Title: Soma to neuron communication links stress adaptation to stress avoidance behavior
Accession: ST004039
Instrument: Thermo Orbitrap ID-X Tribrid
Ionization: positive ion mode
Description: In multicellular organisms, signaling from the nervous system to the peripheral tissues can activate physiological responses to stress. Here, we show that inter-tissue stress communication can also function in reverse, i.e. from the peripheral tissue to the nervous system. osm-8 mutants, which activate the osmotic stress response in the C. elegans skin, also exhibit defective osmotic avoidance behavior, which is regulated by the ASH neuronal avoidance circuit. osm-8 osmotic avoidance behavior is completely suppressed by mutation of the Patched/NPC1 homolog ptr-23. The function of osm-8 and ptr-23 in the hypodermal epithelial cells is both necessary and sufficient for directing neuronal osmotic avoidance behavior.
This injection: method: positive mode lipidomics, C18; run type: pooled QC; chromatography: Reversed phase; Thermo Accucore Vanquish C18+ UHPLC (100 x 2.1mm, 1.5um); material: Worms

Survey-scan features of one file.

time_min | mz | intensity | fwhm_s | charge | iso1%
1.05 | 419.7746 | 1.7e6 | 6 | 2 | 43
1.05 | 838.5414 | 1.0e6 | 11 | 1 | 50
1.05 | 328.2845 | 3.2e5 | 12 | - | -
1.05 | 317.1358 | 2.7e5 | 9 | - | -
1.05 | 440.3370 | 2.0e5 | 9 | - | -
1.05 | 408.2224 | 1.8e5 | 18 | - | -
1.08 | 477.3796 | 1.7e6 | 9 | 1 | 29
1.08 | 277.1432 | 1.6e6 | 11 | 1 | 15
1.08 | 398.2409 | 9.0e5 | 9 | - | -
1.08 | 504.3475 | 8.0e5 | 18 | 2 | 75
1.08 | 434.3117 | 7.2e5 | 9 | - | -
1.08 | 452.2255 | 5.3e5 | 9 | - | -
1.08 | 527.3688 | 3.5e5 | 11 | - | -
1.08 | 435.3330 | 3.4e5 | 18 | - | -
1.08 | 299.1487 | 1.7e5 | 21 | - | -
1.08 | 308.2946 | 1.6e5 | 9 | - | -
1.10 | 415.2259 | 1.8e6 | 15 | - | -
1.10 | 449.2569 | 4.0e5 | 15 | - | -
1.10 | 699.4066 | 2.6e5 | 14 | - | -
1.10 | 366.2483 | 2.5e5 | 9 | - | -
1.10 | 416.2641 | 2.4e5 | 12 | - | -
1.10 | 332.1703 | 2.0e5 | 20 | - | -
1.10 | 327.2165 | 1.9e5 | 47 | - | -
1.10 | 277.2161 | 1.7e5 | 55 | - | -
1.10 | 394.2823 | 1.6e5 | 8 | - | -
1.13 | 340.2480 | 1.1e6 | 6 | - | -
1.13 | 850.4535 | 5.4e5 | 12 | - | -
1.13 | 297.1330 | 4.8e5 | 14 | - | -
1.13 | 520.2746 | 4.2e5 | 8 | - | -
1.13 | 319.1472 | 3.7e5 | 6 | - | -
1.13 | 311.2215 | 3.5e5 | 21 | - | -
1.13 | 926.5938 | 3.3e5 | 11 | - | -
1.13 | 335.2578 | 3.3e5 | 15 | - | -
1.13 | 431.2056 | 3.0e5 | 11 | - | -
1.13 | 323.2215 | 2.7e5 | 75 | - | -
1.13 | 913.5817 | 2.5e5 | 14 | - | -
1.15 | 446.2534 | 1.7e6 | 17 | 1 | 25
1.15 | 545.3218 | 9.1e5 | 17 | 1 | 42
1.15 | 502.2644 | 7.4e5 | 11 | - | -
1.15 | 818.3593 | 5.4e5 | 6 | - | -
1.15 | 283.2266 | 4.3e5 | 26 | - | -
1.15 | 472.2689 | 3.7e5 | 15 | - | -
1.15 | 358.2223 | 3.6e5 | 47 | - | -
1.15 | 483.2488 | 3.0e5 | 15 | - | -
1.15 | 353.2320 | 2.1e5 | 21 | - | -
1.18 | 432.2527 | 1.5e6 | 14 | - | -
1.18 | 277.1068 | 8.0e5 | 14 | - | -
1.18 | 453.2090 | 5.5e5 | 12 | - | -
1.18 | 463.8009 | 4.7e5 | 14 | 2 | 90
1.18 | 757.4477 | 4.3e5 | 20 | - | -
1.18 | 446.2377 | 3.6e5 | 11 | - | -
1.18 | 415.4390 | 3.0e5 | 12 | - | -
1.18 | 415.2571 | 2.6e5 | 8 | - | -
1.18 | 912.5787 | 2.4e5 | 31 | - | -
1.18 | 337.2371 | 2.4e5 | 26 | - | -
1.18 | 353.2685 | 2.3e5 | 102 | - | -
1.18 | 289.1908 | 2.2e5 | 9 | - | -
1.18 | 365.2685 | 1.9e5 | 32 | - | -
1.20 | 250.1184 | 1.6e6 | 9 | 1 | 19
1.20 | 507.2807 | 1.2e6 | 8 | - | -
1.20 | 467.3478 | 1.1e6 | 6 | - | -
1.20 | 435.1982 | 7.9e5 | 9 | - | -
1.20 | 531.1522 | 6.6e5 | 17 | - | -
1.20 | 530.3434 | 6.2e5 | 9 | - | -
1.20 | 501.2954 | 5.7e5 | 20 | - | -
1.20 | 341.1956 | 5.5e5 | 15 | - | -
1.20 | 460.2904 | 5.2e5 | 14 | - | -
1.20 | 486.2850 | 4.1e5 | 14 | - | -
1.20 | 414.9839 | 3.7e5 | 15 | - | -
1.20 | 264.1956 | 3.3e5 | 28 | - | -
1.20 | 293.2473 | 3.2e5 | 33 | - | -
1.20 | 313.2372 | 2.6e5 | 49 | - | -
1.20 | 386.2537 | 2.2e5 | 50 | - | -
1.20 | 263.1276 | 2.2e5 | 15 | - | -
1.23 | 279.1225 | 5.3e5 | 15 | - | -
1.23 | 268.2269 | 5.2e5 | 11 | - | -
1.23 | 412.3420 | 3.8e5 | 14 | - | -
1.23 | 290.2113 | 3.5e5 | 15 | - | -
1.23 | 533.1477 | 3.3e5 | 18 | - | -
1.23 | 415.1739 | 2.0e5 | 17 | - | -
1.23 | 339.2164 | 1.9e5 | 21 | - | -
1.23 | 1027.6146 | 1.6e5 | 24 | - | -
1.25 | 476.2638 | 3.6e5 | 20 | - | -
1.25 | 457.2948 | 2.8e5 | 29 | - | -
1.25 | 598.8842 | 2.7e5 | 9 | - | -
1.28 | 334.2375 | 4.9e5 | 6 | - | -
1.28 | 279.2317 | 4.3e5 | 27 | - | -
1.28 | 464.2488 | 1.7e5 | 50 | - | -
1.31 | 283.1902 | 6.4e5 | 15 | - | -
1.31 | 438.2611 | 4.4e5 | 6 | - | -
1.31 | 295.2266 | 4.0e5 | 76 | - | -
1.31 | 548.3738 | 3.2e5 | 20 | 2 | 75
1.31 | 283.1541 | 2.4e5 | 82 | - | -
1.31 | 330.2274 | 1.9e5 | 52 | - | -
1.31 | 386.2901 | 1.8e5 | 52 | - | -
1.31 | 400.2694 | 1.6e5 | 115 | - | -
1.31 | 328.2846 | 1.6e5 | 47 | - | -
1.33 | 307.2266 | 5.8e5 | 14 | - | -
1.33 | 281.2110 | 4.1e5 | 44 | - | -
1.33 | 321.2423 | 4.1e5 | 34 | - | -
1.33 | 409.1749 | 3.8e5 | 6 | - | -
1.33 | 266.2477 | 3.8e5 | 8 | - | -
1.33 | 404.2193 | 3.4e5 | 8 | - | -
1.33 | 474.2963 | 2.9e5 | 17 | - | -
1.33 | 271.1541 | 2.0e5 | 128 | - | -
1.33 | 409.3311 | 1.8e5 | 30 | - | -
1.33 | 416.3005 | 1.7e5 | 47 | - | -
1.33 | 400.3055 | 1.6e5 | 50 | - | -
1.33 | 372.2380 | 1.6e5 | 55 | - | -
1.33 | 413.1960 | 1.5e5 | 29 | - | -
1.36 | 743.4323 | 6.8e5 | 8 | 1 | 41
1.36 | 265.2161 | 4.2e5 | 17 | - | -
1.36 | 297.2423 | 3.9e5 | 27 | - | -
1.36 | 513.8090 | 3.8e5 | 27 | 2 | 56
1.36 | 270.2426 | 3.0e5 | 8 | - | -
1.36 | 504.2799 | 2.7e5 | 11 | - | -
1.36 | 1026.6109 | 2.3e5 | 21 | - | -
1.36 | 289.2161 | 2.2e5 | 15 | - | -
1.38 | 370.2950 | 4.7e5 | 12 | 1 | 26
1.38 | 641.4368 | 3.3e5 | 11 | 1 | 38
1.38 | 430.2698 | 3.2e5 | 11 | - | -
1.38 | 611.3898 | 2.6e5 | 11 | - | -
1.38 | 342.3001 | 2.4e5 | 21 | - | -
1.38 | 263.0814 | 1.9e5 | 6 | - | -
1.38 | 474.2489 | 1.9e5 | 11 | - | -
1.38 | 311.1854 | 1.9e5 | 123 | - | -
1.38 | 372.2744 | 1.8e5 | 47 | - | -
1.38 | 344.2431 | 1.8e5 | 53 | - | -
1.38 | 364.1884 | 1.6e5 | 8 | - | -
1.41 | 304.2998 | 9.8e5 | 11 | 1 | 22
1.41 | 358.2951 | 3.3e5 | 14 | - | -
1.41 | 546.2695 | 2.3e5 | 9 | 1 | 43
1.41 | 628.2961 | 1.9e5 | 8 | - | -
1.41 | 271.1903 | 1.7e5 | 146 | - | -
1.41 | 426.3214 | 1.6e5 | 30 | - | -
1.41 | 457.2216 | 1.6e5 | 11 | - | -
1.41 | 574.3007 | 1.5e5 | 6 | - | -
1.43 | 368.3158 | 2.6e5 | 15 | - | -
1.43 | 359.1786 | 2.4e5 | 14 | - | -
1.46 | 336.2016 | 4.1e5 | 333 | - | -
1.46 | 429.2270 | 3.6e5 | 14 | - | -
1.46 | 351.2432 | 2.6e5 | 20 | - | -
1.46 | 490.2434 | 2.0e5 | 9 | - | -
1.46 | 466.2923 | 1.7e5 | 9 | - | -
1.48 | 503.3245 | 1.4e6 | 9 | 1 | 28
1.48 | 388.2415 | 1.1e6 | 11 | 1 | 26
1.48 | 625.4421 | 9.4e5 | 6 | 1 | 39
1.48 | 1051.7149 | 8.9e5 | 11 | 1 | 63
1.48 | 307.2631 | 5.0e5 | 20 | 1 | 19
1.48 | 392.2278 | 4.7e5 | 322 | - | -
1.48 | 322.1860 | 2.9e5 | 167 | - | -
1.48 | 272.1492 | 2.0e5 | 196 | - | -
1.51 | 567.3637 | 1.1e6 | 9 | 1 | 31
1.51 | 516.3080 | 8.8e5 | 11 | 1 | 29
1.51 | 334.1860 | 7.9e5 | 322 | - | -
1.51 | 584.3063 | 5.8e5 | 9 | 1 | 31
1.51 | 354.2850 | 3.8e5 | 9 | - | -
1.51 | 564.3377 | 2.7e5 | 17 | - | -
1.51 | 300.1805 | 2.5e5 | 52 | - | -
1.51 | 376.1966 | 1.9e5 | 316 | - | -
1.51 | 319.1945 | 1.8e5 | 52 | - | -
1.51 | 597.3018 | 1.7e5 | 6 | - | -
1.53 | 309.2423 | 4.7e5 | 32 | 1 | 20
1.53 | 561.2304 | 4.2e5 | 9 | 1 | 26
1.53 | 452.2489 | 2.5e5 | 164 | - | -
1.53 | 534.2887 | 1.9e5 | 20 | - | -
1.53 | 496.3025 | 1.6e5 | 11 | - | -
1.56 | 311.2580 | 2.6e5 | 32 | - | -
1.56 | 613.4059 | 2.3e5 | 8 | - | -
1.56 | 341.1569 | 2.0e5 | 115 | - | -
1.56 | 452.2769 | 1.9e5 | 8 | - | -
1.56 | 444.2955 | 1.8e5 | 44 | - | -
1.56 | 444.2588 | 1.7e5 | 38 | - | -
1.56 | 674.3649 | 1.7e5 | 23 | - | -
1.58 | 576.3690 | 2.9e5 | 17 | 2 | 59
1.58 | 506.2572 | 1.9e5 | 18 | - | -
1.58 | 523.3126 | 1.8e5 | 11 | - | -
1.61 | 251.2005 | 7.5e5 | 14 | 1 | 18
1.61 | 316.1754 | 2.6e5 | 363 | - | -
1.61 | 406.2797 | 2.0e5 | 50 | - | -
1.63 | 253.2161 | 2.3e5 | 65 | - | -
1.63 | 474.3060 | 1.8e5 | 24 | - | -
1.63 | 311.1462 | 1.6e5 | 128 | - | -
1.66 | 318.1910 | 8.4e5 | 316 | - | -
1.66 | 266.1499 | 4.5e5 | 12 | - | -
1.66 | 274.1649 | 3.0e5 | 189 | - | -
1.66 | 559.3005 | 3.0e5 | 17 | 1 | 46
1.66 | 492.3079 | 2.9e5 | 11 | 1 | 32
1.66 | 711.4064 | 2.6e5 | 15 | 1 | 48
1.66 | 587.3323 | 2.5e5 | 18 | 1 | 49
1.66 | 364.1966 | 1.8e5 | 150 | - | -
1.66 | 390.2849 | 1.8e5 | 44 | - | -
1.66 | 305.2474 | 1.7e5 | 38 | - | -
1.66 | 516.2426 | 1.5e5 | 15 | - | -
1.66 | 430.2797 | 1.5e5 | 52 | - | -
1.66 | 323.1464 | 1.5e5 | 115 | - | -
1.68 | 489.2093 | 1.8e6 | 9 | 1 | 25
1.68 | 395.2062 | 1.1e6 | 8 | 1 | 27
1.68 | 467.2273 | 1.1e6 | 8 | 1 | 27
1.68 | 554.3321 | 1.0e6 | 8 | 1 | 26
1.68 | 452.3216 | 6.4e5 | 14 | 1 | 20
1.68 | 525.2804 | 5.3e5 | 9 | 1 | 36
1.68 | 696.3871 | 4.5e5 | 24 | 1 | 43
1.68 | 510.2695 | 3.5e5 | 9 | - | -
1.68 | 568.3478 | 2.4e5 | 11 | - | -
1.68 | 263.0848 | 1.8e5 | 12 | - | -
1.68 | 526.3000 | 1.7e5 | 14 | - | -
1.68 | 505.1835 | 1.7e5 | 9 | - | -
1.68 | 656.3554 | 1.5e5 | 14 | - | -
1.71 | 442.2580 | 2.4e5 | 14 | - | -
1.71 | 321.2788 | 2.1e5 | 17 | - | -
1.74 | 384.3107 | 1.4e6 | 9 | 1 | 26
1.74 | 857.4638 | 2.9e5 | 18 | 1 | 51
1.74 | 434.2382 | 2.6e5 | 141 | - | -
1.74 | 416.2641 | 2.2e5 | 43 | - | -
1.74 | 294.2063 | 2.2e5 | 15 | - | -
1.74 | 324.2613 | 2.0e5 | 21 | - | -
1.74 | 290.1961 | 1.8e5 | 53 | - | -
1.74 | 491.2871 | 1.8e5 | 17 | - | -
1.74 | 269.1386 | 1.8e5 | 196 | - | -
1.74 | 327.1413 | 1.7e5 | 67 | - | -
1.74 | 251.1280 | 1.7e5 | 20 | - | -
1.74 | 414.2267 | 1.7e5 | 12 | - | -
1.76 | 446.3263 | 1.6e6 | 11 | 1 | 30
1.76 | 388.2416 | 6.8e5 | 9 | 1 | 24
1.76 | 288.1805 | 2.8e5 | 154 | - | -
1.79 | 433.1774 | 1.1e6 | 12 | 1 | 30
1.79 | 478.2354 | 1.0e6 | 11 | 1 | 27
1.79 | 564.3060 | 1.0e6 | 14 | 1 | 35
1.79 | 256.2271 | 8.5e5 | 11 | 1 | 14
1.79 | 298.3467 | 3.4e5 | 11 | - | -
1.79 | 367.3205 | 2.8e5 | 18 | - | -
1.79 | 491.2307 | 2.5e5 | 11 | - | -
1.79 | 255.2318 | 1.6e5 | 21 | - | -
1.81 | 472.2903 | 9.1e5 | 12 | 1 | 24
1.81 | 267.2318 | 6.9e5 | 24 | 1 | 21
1.81 | 450.2041 | 4.7e5 | 15 | 1 | 32
1.81 | 384.3471 | 2.6e5 | 23 | - | -
1.81 | 904.5504 | 1.7e5 | 23 | 1 | 56
1.84 | 503.3245 | 1.3e6 | 9 | 1 | 25
1.84 | 323.2580 | 9.2e5 | 21 | - | -
1.84 | 522.2591 | 2.3e5 | 8 | - | -
1.84 | 478.3010 | 2.2e5 | 49 | - | -
1.86 | 480.3082 | 1.0e6 | 11 | 1 | 26
1.86 | 325.2736 | 3.7e5 | 47 | 1 | 21
1.86 | 372.3108 | 3.6e5 | 11 | - | -
1.86 | 422.3264 | 2.8e5 | 11 | - | -
1.86 | 274.2740 | 2.6e5 | 20 | - | -
1.89 | 561.3638 | 1.2e6 | 14 | 2 | 53
1.89 | 640.3609 | 1.1e6 | 23 | 1 | 41
1.89 | 1121.7206 | 4.5e5 | 15 | 1 | 58
1.89 | 340.2845 | 2.5e5 | 17 | - | -
1.89 | 484.3842 | 2.4e5 | 17 | 1 | 27
1.89 | 528.4104 | 2.0e5 | 15 | - | -
1.89 | 329.1569 | 1.8e5 | 114 | - | -
1.89 | 251.1642 | 1.8e5 | 204 | - | -
1.89 | 299.1491 | 1.7e5 | 147 | - | -
1.89 | 397.1832 | 1.6e5 | 115 | - | -
1.91 | 374.3264 | 3.3e5 | 9 | - | -
1.91 | 294.2427 | 2.4e5 | 12 | - | -
1.91 | 430.9606 | 2.3e5 | 18 | 3 | 90
1.94 | 286.2740 | 6.8e5 | 12 | 1 | 20
1.94 | 357.2146 | 6.7e5 | 8 | 2 | 51
1.94 | 268.2634 | 6.5e5 | 11 | 1 | 19
1.94 | 735.4038 | 5.5e5 | 9 | 1 | 36
1.94 | 646.4389 | 3.6e5 | 15 | 2 | 50
1.94 | 440.3580 | 3.3e5 | 14 | - | -
1.94 | 540.3060 | 2.3e5 | 12 | - | -
1.94 | 355.2843 | 2.2e5 | 47 | - | -
1.96 | 396.3318 | 3.2e5 | 14 | - | -
1.96 | 255.1228 | 2.2e5 | 170 | - | -
1.96 | 281.2474 | 2.1e5 | 53 | - | -
1.96 | 385.1833 | 1.9e5 | 135 | - | -
1.96 | 313.1434 | 1.7e5 | 11 | - | -
1.99 | 567.3639 | 1.0e6 | 12 | 1 | 31
1.99 | 476.2768 | 5.8e5 | 9 | 1 | 31
1.99 | 328.2036 | 3.6e5 | 12 | 1 | 21
1.99 | 335.2792 | 2.5e5 | 17 | - | -
1.99 | 438.2612 | 2.2e5 | 8 | - | -
2.01 | 468.3083 | 1.3e6 | 9 | 1 | 22
2.01 | 269.2475 | 5.0e5 | 15 | 1 | 19
2.01 | 645.9373 | 4.4e5 | 17 | 1 | 42
2.01 | 286.1566 | 2.4e5 | 12 | - | -
2.01 | 352.3057 | 2.3e5 | 14 | - | -
2.01 | 373.2616 | 1.6e5 | 9 | - | -
2.01 | 654.3765 | 1.6e5 | 15 | - | -
2.04 | 267.1719 | 1.0e6 | 12 | 1 | 14
2.04 | 506.3234 | 5.8e5 | 11 | 1 | 26
2.04 | 334.1780 | 5.7e5 | 12 | - | -
2.04 | 291.2530 | 5.0e5 | 14 | 1 | 18
2.04 | 922.5067 | 2.5e5 | 65 | - | -
2.04 | 528.2719 | 2.1e5 | 9 | - | -
2.04 | 308.2795 | 1.6e5 | 17 | - | -
2.07 | 398.3264 | 5.2e5 | 12 | 1 | 24
2.07 | 616.3606 | 2.7e5 | 24 | 1 | 42
2.07 | 336.1751 | 2.4e5 | 9 | - | -
2.09 | 448.3419 | 2.6e5 | 11 | - | -
2.14 | 426.2615 | 5.9e5 | 8 | - | -
2.14 | 682.3713 | 3.7e5 | 18 | 1 | 37
2.14 | 666.3770 | 2.9e5 | 18 | - | -
2.14 | 698.4030 | 1.9e5 | 33 | - | -
2.14 | 292.2244 | 1.8e5 | 12 | - | -
2.14 | 798.3903 | 1.5e5 | 8 | - | -
2.17 | 452.2769 | 4.6e5 | 9 | 1 | 36
2.19 | 317.1148 | 1.6e6 | 11 | 1 | 15
2.19 | 399.2504 | 1.1e6 | 11 | 1 | 19
2.19 | 579.2926 | 1.1e6 | 11 | 1 | 38
2.19 | 502.2925 | 1.1e6 | 8 | 1 | 32
2.19 | 332.3310 | 6.8e5 | 12 | - | -
2.19 | 395.0997 | 4.3e5 | 15 | 1 | 20
2.19 | 270.2790 | 1.9e5 | 11 | - | -
2.19 | 377.1270 | 1.9e5 | 17 | - | -
2.19 | 566.4413 | 1.7e5 | 8 | - | -
2.19 | 486.3552 | 1.6e5 | 6 | - | -
2.22 | 386.3263 | 5.9e5 | 9 | 1 | 22
2.22 | 668.3927 | 2.4e5 | 44 | 1 | 46
2.22 | 630.4785 | 1.7e5 | 17 | - | -
2.24 | 258.2427 | 6.4e5 | 12 | 1 | 20
2.24 | 566.3214 | 2.6e5 | 21 | - | -
2.24 | 586.4524 | 1.9e5 | 23 | - | -
2.24 | 314.2688 | 1.7e5 | 12 | - | -
2.27 | 692.3921 | 4.3e5 | 20 | 1 | 39
2.27 | 304.1754 | 3.2e5 | 143 | - | -
2.27 | 351.2893 | 2.4e5 | 65 | - | -
2.27 | 301.1646 | 2.0e5 | 344 | - | -
2.27 | 333.3344 | 1.7e5 | 9 | - | -
2.27 | 812.4211 | 1.5e5 | 6 | - | -
2.29 | 295.2631 | 3.6e5 | 23 | 1 | 27
2.29 | 542.4262 | 2.9e5 | 20 | 1 | 32
2.29 | 320.2583 | 2.7e5 | 9 | - | -
2.29 | 391.3205 | 2.4e5 | 24 | - | -
2.29 | 330.1911 | 2.0e5 | 316 | - | -
2.29 | 605.3898 | 1.7e5 | 39 | 2 | 74
2.29 | 520.3123 | 1.5e5 | 74 | - | -
2.32 | 346.2224 | 5.6e5 | 88 | - | -
2.32 | 379.2158 | 2.7e5 | 289 | - | -
2.32 | 906.5122 | 2.2e5 | 64 | - | -
2.32 | 598.3819 | 2.1e5 | 9 | - | -
2.32 | 466.3011 | 1.6e5 | 35 | - | -
2.34 | 424.3421 | 9.2e5 | 9 | 1 | 30
2.34 | 440.2771 | 7.2e5 | 8 | 1 | 22
2.34 | 498.3999 | 4.1e5 | 18 | 1 | 24
2.34 | 300.3260 | 2.9e5 | 12 | - | -
2.34 | 520.8167 | 1.7e5 | 14 | 2 | 69
2.37 | 706.4078 | 8.8e5 | 20 | 1 | 45
2.37 | 436.2540 | 3.8e5 | 144 | - | -
2.37 | 504.3059 | 3.6e5 | 11 | - | -
2.37 | 394.2435 | 2.0e5 | 170 | - | -
2.39 | 502.2925 | 1.2e6 | 8 | 1 | 33
2.39 | 642.3768 | 4.6e5 | 29 | 1 | 40
2.39 | 454.3737 | 4.0e5 | 24 | 1 | 29
2.39 | 332.2068 | 3.4e5 | 265 | - | -
2.42 | 682.4077 | 5.5e5 | 24 | 1 | 39
2.42 | 410.3475 | 5.4e5 | 14 | 1 | 26
2.44 | 376.2329 | 5.2e5 | 324 | - | -
2.44 | 513.8090 | 4.0e5 | 8 | 2 | 69
2.44 | 349.2948 | 3.8e5 | 21 | - | -
2.44 | 674.4021 | 2.5e5 | 17 | 1 | 35
2.44 | 1026.6108 | 2.3e5 | 8 | - | -
2.44 | 318.2275 | 1.6e5 | 88 | - | -
2.47 | 272.2947 | 6.4e5 | 9 | 1 | 17
2.47 | 337.2736 | 4.1e5 | 9 | - | -
2.47 | 366.3213 | 3.8e5 | 15 | - | -
2.47 | 500.2749 | 3.1e5 | 6 | - | -
2.47 | 352.2329 | 2.7e5 | 61 | - | -
2.47 | 655.8998 | 2.3e5 | 27 | - | -
2.47 | 476.3117 | 2.1e5 | 8 | - | -
2.47 | 367.1727 | 1.7e5 | 115 | - | -
2.47 | 371.2769 | 1.7e5 | 15 | - | -
2.47 | 581.3796 | 1.7e5 | 8 | - | -
2.50 | 362.2173 | 9.5e5 | 318 | - | -
2.50 | 296.2583 | 7.9e5 | 12 | 1 | 20
2.50 | 305.2686 | 7.6e5 | 17 | 1 | 24
2.50 | 322.2951 | 2.4e5 | 14 | - | -
2.50 | 350.3265 | 1.9e5 | 17 | - | -
2.50 | 414.3213 | 1.6e5 | 64 | - | -
2.52 | 542.3216 | 6.8e5 | 11 | 1 | 37
2.52 | 408.2227 | 2.3e5 | 154 | - | -
2.52 | 327.2505 | 2.1e5 | 18 | - | -
2.52 | 261.2424 | 1.5e5 | 17 | - | -
2.55 | 440.2771 | 1.2e6 | 8 | 1 | 22
2.55 | 580.3602 | 3.9e5 | 17 | 1 | 39
2.55 | 258.2216 | 2.6e5 | 12 | - | -
2.55 | 502.2739 | 2.4e5 | 14 | - | -
2.55 | 425.2145 | 1.5e5 | 117 | - | -
2.57 | 320.2067 | 3.3e5 | 118 | - | -
2.57 | 692.4131 | 1.6e5 | 11 | - | -
2.57 | 678.4784 | 1.6e5 | 17 | - | -
2.57 | 756.4443 | 1.6e5 | 26 | - | -
2.57 | 304.2118 | 1.5e5 | 140 | - | -
2.57 | 450.3061 | 1.5e5 | 87 | - | -
2.60 | 622.3708 | 3.2e5 | 9 | 1 | 46
2.60 | 634.4524 | 2.6e5 | 14 | 1 | 31
2.60 | 842.4535 | 1.8e5 | 9 | - | -
2.62 | 655.3981 | 3.7e5 | 21 | - | -
2.62 | 372.3472 | 3.5e5 | 14 | - | -
2.65 | 512.4155 | 2.8e5 | 27 | 1 | 33
2.67 | 326.3781 | 4.5e5 | 12 | - | -
2.67 | 590.4261 | 3.4e5 | 14 | 1 | 27
2.67 | 258.2791 | 3.0e5 | 11 | - | -
